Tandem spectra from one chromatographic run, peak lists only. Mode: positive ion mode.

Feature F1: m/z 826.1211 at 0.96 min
strong (>30%): 622.027
medium (5-30%): 188.070 205.097 623.033
weak (<5%): 203.055

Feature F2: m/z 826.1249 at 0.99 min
strong (>30%): 622.029
medium (5-30%): 188.072 203.052 205.096 623.034

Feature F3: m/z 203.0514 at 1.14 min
strong (>30%): 132.044 178.050
medium (5-30%): 160.039

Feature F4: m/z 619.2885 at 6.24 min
strong (>30%): 477.990 540.006 558.016
medium (5-30%): 331.953 351.960 359.260 393.969 413.976 415.973 455.986 475.993 541.012
weak (<5%): 353.956 360.259

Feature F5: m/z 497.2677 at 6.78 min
strong (>30%): 337.275 457.233 473.198
medium (5-30%): 120.967 195.003 228.979 338.270 377.268 439.225 455.193 458.238 474.203

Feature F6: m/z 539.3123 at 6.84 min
strong (>30%): 104.107 483.246
medium (5-30%): 146.982 240.100 337.273 473.200 484.250 502.331
weak (<5%): 337.201 338.278

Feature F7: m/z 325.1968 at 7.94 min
strong (>30%): 186.223 325.200

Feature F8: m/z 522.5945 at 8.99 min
strong (>30%): 522.596
medium (5-30%): 184.075

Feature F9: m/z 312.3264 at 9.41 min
strong (>30%): 312.326
medium (5-30%): 88.076

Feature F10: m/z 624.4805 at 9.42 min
strong (>30%): 622.029
medium (5-30%): 540.006
weak (<5%): 477.989

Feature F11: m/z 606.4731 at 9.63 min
strong (>30%): 350.231 606.469
medium (5-30%): 351.237 604.453
weak (<5%): 233.176 328.243 376.251

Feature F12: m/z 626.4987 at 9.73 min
strong (>30%): 623.033 624.034
medium (5-30%): 277.217 306.240 324.255 352.248 541.011 559.015
weak (<5%): 478.986

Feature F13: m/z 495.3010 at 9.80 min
strong (>30%): 495.300
weak (<5%): 270.316

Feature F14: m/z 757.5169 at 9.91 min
strong (>30%): 184.073
medium (5-30%): 185.078 757.516

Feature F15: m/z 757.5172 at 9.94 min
strong (>30%): 184.073
medium (5-30%): 757.516
weak (<5%): 185.078 365.307

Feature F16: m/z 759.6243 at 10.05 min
strong (>30%): 184.073 621.488
medium (5-30%): 263.238 328.263 337.274 622.491 623.495
weak (<5%): 185.076 338.277

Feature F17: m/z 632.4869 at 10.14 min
strong (>30%): 350.231 632.486
medium (5-30%): 222.224 261.223 351.235 376.244 377.241 488.489 506.493 559.460

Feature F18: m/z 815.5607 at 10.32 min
strong (>30%): 184.073 815.558
medium (5-30%): 185.076 207.999 631.567

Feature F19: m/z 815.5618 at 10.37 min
strong (>30%): 184.073
medium (5-30%): 185.076 208.000 815.561
weak (<5%): 631.568

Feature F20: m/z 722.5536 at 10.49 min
strong (>30%): 184.073 722.557
medium (5-30%): 337.278

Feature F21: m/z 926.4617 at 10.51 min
strong (>30%): 305.980 926.458
medium (5-30%): 303.989 306.983 626.251 845.082
weak (<5%): 307.984 844.584

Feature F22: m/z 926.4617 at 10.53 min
strong (>30%): 305.981 926.461
medium (5-30%): 289.984 303.986 306.982 626.255 824.516 844.585
weak (<5%): 184.073 307.982

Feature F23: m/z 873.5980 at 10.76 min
strong (>30%): 873.602
medium (5-30%): 186.123 575.502
weak (<5%): 117.088 157.105 175.130 233.169 389.258 447.287 505.345 563.382 621.423 679.452 795.539

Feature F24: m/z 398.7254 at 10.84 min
strong (>30%): 396.419
medium (5-30%): 200.200
weak (<5%): 172.171 228.231

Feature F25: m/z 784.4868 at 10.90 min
strong (>30%): 784.485
medium (5-30%): 167.980 184.072 325.210 439.220 504.246
weak (<5%): 185.989 440.222 461.205 482.269 599.501 741.444 781.590

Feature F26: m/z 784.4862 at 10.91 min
strong (>30%): 784.487
medium (5-30%): 167.980 184.072 185.989 325.212 439.221 504.244
weak (<5%): 326.215 440.234 505.245 599.500 600.504 741.447 782.859

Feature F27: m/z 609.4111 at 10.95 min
strong (>30%): 609.411
medium (5-30%): 447.295

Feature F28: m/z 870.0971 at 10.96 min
strong (>30%): 87.044 99.082 200.125 305.984 417.242 533.342 591.367 601.519 649.412 707.475 765.503 867.697

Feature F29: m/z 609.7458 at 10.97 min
strong (>30%): 609.746
weak (<5%): 447.289

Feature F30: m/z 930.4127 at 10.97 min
strong (>30%): 164.008 762.504 763.507
medium (5-30%): 120.965 599.507 621.491 622.485 719.460 720.471 764.510 784.487
weak (<5%): 762.393

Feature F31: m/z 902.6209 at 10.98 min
strong (>30%): 902.622
medium (5-30%): 601.519 602.523 762.507 784.483
weak (<5%): 164.007 389.245 447.292 505.334 599.507 621.405 679.465 736.497 785.492

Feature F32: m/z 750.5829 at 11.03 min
strong (>30%): 184.073 750.587
medium (5-30%): 185.075
weak (<5%): 747.609

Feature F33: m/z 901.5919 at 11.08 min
strong (>30%): 901.597
medium (5-30%): 87.044 475.282 533.328 601.525 649.416 784.492
weak (<5%): 200.121 229.140 417.242 707.451 765.498 785.484 823.546

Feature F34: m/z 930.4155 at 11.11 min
strong (>30%): 164.008 762.507 763.506
medium (5-30%): 120.966 599.502 621.485 622.494 719.460 720.470 721.465 764.510 784.485
weak (<5%): 305.980 326.069

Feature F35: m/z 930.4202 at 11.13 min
strong (>30%): 164.008 762.505 763.508
medium (5-30%): 120.966 599.506 621.484 622.491 719.459 720.465 764.508 784.483
weak (<5%): 600.503

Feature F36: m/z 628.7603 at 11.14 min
strong (>30%): 628.758
medium (5-30%): 389.251
weak (<5%): 558.480

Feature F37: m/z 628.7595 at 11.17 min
strong (>30%): 628.758
weak (<5%): 409.266 409.768 447.294 621.420

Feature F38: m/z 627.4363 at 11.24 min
strong (>30%): 621.417 624.035
medium (5-30%): 409.762 447.295

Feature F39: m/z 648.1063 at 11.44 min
strong (>30%): 648.104
weak (<5%): 175.133 313.198 389.253 409.269 438.292 447.305 505.339 539.343 621.402

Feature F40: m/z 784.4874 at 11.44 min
strong (>30%): 784.484
medium (5-30%): 167.978 184.074 185.989 325.210 439.220 504.250
weak (<5%): 146.982 440.214 505.253 561.452 613.480 741.443

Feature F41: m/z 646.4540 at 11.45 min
strong (>30%): 175.135 380.249 389.247 390.258 409.265 438.285 445.283 447.289 467.309 496.329 505.334 525.352 621.417 622.427

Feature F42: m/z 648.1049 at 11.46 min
strong (>30%): 648.104
weak (<5%): 117.092 380.251 447.302 467.322 505.337 533.340 621.427 632.074 632.427 632.760

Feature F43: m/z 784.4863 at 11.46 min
strong (>30%): 784.487
medium (5-30%): 184.071 325.216 439.223 504.243
weak (<5%): 167.979 185.990 440.226 505.245 613.468 722.523 781.611

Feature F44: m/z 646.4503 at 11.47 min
strong (>30%): 81.030 117.092 331.210 380.241 389.244 409.263 423.263 438.294 447.293 452.299 467.308 505.342 563.375 632.072

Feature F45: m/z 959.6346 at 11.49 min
strong (>30%): 959.640
medium (5-30%): 175.134 417.241 475.291 649.426 957.672
weak (<5%): 87.045 117.087 157.124 707.452 765.493

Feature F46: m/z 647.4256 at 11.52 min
strong (>30%): 587.464 647.426
medium (5-30%): 80.949 82.945 371.244 394.248 447.289 505.337 588.468 621.415 632.421

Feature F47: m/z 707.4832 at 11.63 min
strong (>30%): 639.495 640.499
medium (5-30%): 641.502

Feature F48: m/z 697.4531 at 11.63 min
strong (>30%): 639.497 640.498
medium (5-30%): 80.948 82.946 641.503

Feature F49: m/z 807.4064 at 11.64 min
strong (>30%): 639.496 640.500
medium (5-30%): 184.073 641.500

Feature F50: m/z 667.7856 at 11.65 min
strong (>30%): 667.787
medium (5-30%): 613.478
weak (<5%): 380.746 389.253 417.243 418.245 447.291 467.819 481.310 510.826 604.536 621.426 651.434 652.096

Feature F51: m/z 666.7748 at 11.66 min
strong (>30%): 666.770
medium (5-30%): 80.948 409.270 438.285 447.289 651.772 652.114
weak (<5%): 90.977 496.328

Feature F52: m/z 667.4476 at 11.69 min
strong (>30%): 667.449
weak (<5%): 87.044 157.105 175.132 351.228 380.247 467.310 475.290 510.334 533.323 563.381 601.485 651.423 652.101

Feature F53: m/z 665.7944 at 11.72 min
strong (>30%): 380.744 409.263 438.300 447.298 467.307 475.303 481.310 505.341 591.368 601.468 621.434 651.431 651.779 652.112

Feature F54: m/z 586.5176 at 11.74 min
strong (>30%): 586.517
weak (<5%): 226.952

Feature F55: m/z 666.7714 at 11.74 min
strong (>30%): 666.775
medium (5-30%): 158.966 380.246 389.238 409.269 438.282 467.299 495.269 563.370 621.426 651.432 651.769 664.446

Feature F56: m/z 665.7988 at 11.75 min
strong (>30%): 133.980 158.959 175.134 226.950 447.295 467.307 495.270 496.331 505.330 554.374 622.427 651.432 662.148 663.429

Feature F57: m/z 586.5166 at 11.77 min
strong (>30%): 586.516
weak (<5%): 216.924

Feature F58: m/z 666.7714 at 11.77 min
strong (>30%): 439.199 495.266 496.271 551.332 607.390 608.395 651.440 666.765
medium (5-30%): 226.950 380.250 467.306 505.336 552.337 601.479

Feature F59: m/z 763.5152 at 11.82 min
strong (>30%): 101.071 164.008
medium (5-30%): 120.966 599.504 621.485 622.488 719.463 720.469 763.504
weak (<5%): 600.506

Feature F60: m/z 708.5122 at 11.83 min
strong (>30%): 495.266 496.274 551.328 552.332 607.390 608.393 663.453 664.458
medium (5-30%): 439.210 495.203 553.337 609.395 665.465 705.802

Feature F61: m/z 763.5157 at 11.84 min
strong (>30%): 101.071 120.965 164.008 599.501 621.483 719.465
medium (5-30%): 102.073 184.076 439.221 457.237 600.509 622.486 720.469 763.511

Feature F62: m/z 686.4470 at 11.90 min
strong (>30%): 686.447
medium (5-30%): 423.268
weak (<5%): 226.951 452.288 452.796 475.294 649.411 671.116 671.454

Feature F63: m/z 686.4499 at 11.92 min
strong (>30%): 686.450
medium (5-30%): 671.120
weak (<5%): 87.048 423.268 452.287 467.310 481.809 505.337 510.342 533.331 539.352 591.373 649.424 670.781

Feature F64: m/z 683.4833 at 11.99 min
strong (>30%): 615.496 616.499
medium (5-30%): 617.508
weak (<5%): 90.976

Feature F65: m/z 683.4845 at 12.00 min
strong (>30%): 615.495 616.498
medium (5-30%): 617.509

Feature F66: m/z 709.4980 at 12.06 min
strong (>30%): 641.511 642.514
medium (5-30%): 643.521 705.805 706.137
weak (<5%): 706.469 706.810

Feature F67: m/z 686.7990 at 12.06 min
strong (>30%): 615.495 616.497 686.801
medium (5-30%): 438.287 617.502
weak (<5%): 380.247 409.267 447.303 505.333 525.352

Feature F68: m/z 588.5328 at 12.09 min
strong (>30%): 588.533
medium (5-30%): 587.554

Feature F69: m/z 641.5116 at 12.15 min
strong (>30%): 641.509
medium (5-30%): 639.400
weak (<5%): 339.283

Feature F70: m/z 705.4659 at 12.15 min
strong (>30%): 641.511 705.464
medium (5-30%): 591.368 642.513 690.463
weak (<5%): 452.291

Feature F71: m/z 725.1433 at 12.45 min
strong (>30%): 725.147
medium (5-30%): 452.784 475.294 510.321 685.431 686.448 709.478 710.143
weak (<5%): 394.244 533.330 649.409 706.817 709.813 710.485

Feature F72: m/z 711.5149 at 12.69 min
strong (>30%): 643.528 644.530
medium (5-30%): 90.977 645.540
weak (<5%): 643.430

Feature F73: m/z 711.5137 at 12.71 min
strong (>30%): 643.526 644.530
medium (5-30%): 90.977 645.534

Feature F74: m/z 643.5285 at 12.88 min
strong (>30%): 643.526
medium (5-30%): 640.412 640.908
weak (<5%): 337.272

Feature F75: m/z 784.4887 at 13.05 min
strong (>30%): 184.074 784.488
medium (5-30%): 185.080 325.209 439.222 504.245 781.546
weak (<5%): 146.982 167.979 185.989 226.955 326.218 780.554 781.591

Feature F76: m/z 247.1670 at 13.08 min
strong (>30%): 124.087 148.086
medium (5-30%): 107.059 149.089 165.115

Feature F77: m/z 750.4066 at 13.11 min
strong (>30%): 184.074 709.380 710.385 711.380
medium (5-30%): 185.077 359.261 712.383

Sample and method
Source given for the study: food metagenome
Acquired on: maXis
Sample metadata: method: C18 reverse phase UHPLC, ESI positive, Bruker maXis impact HD; setting: solid material, frozen; material: Cricket; extract: ethanol-water (19:1)
Study: GFOP - Food - Beverage - Data set 1
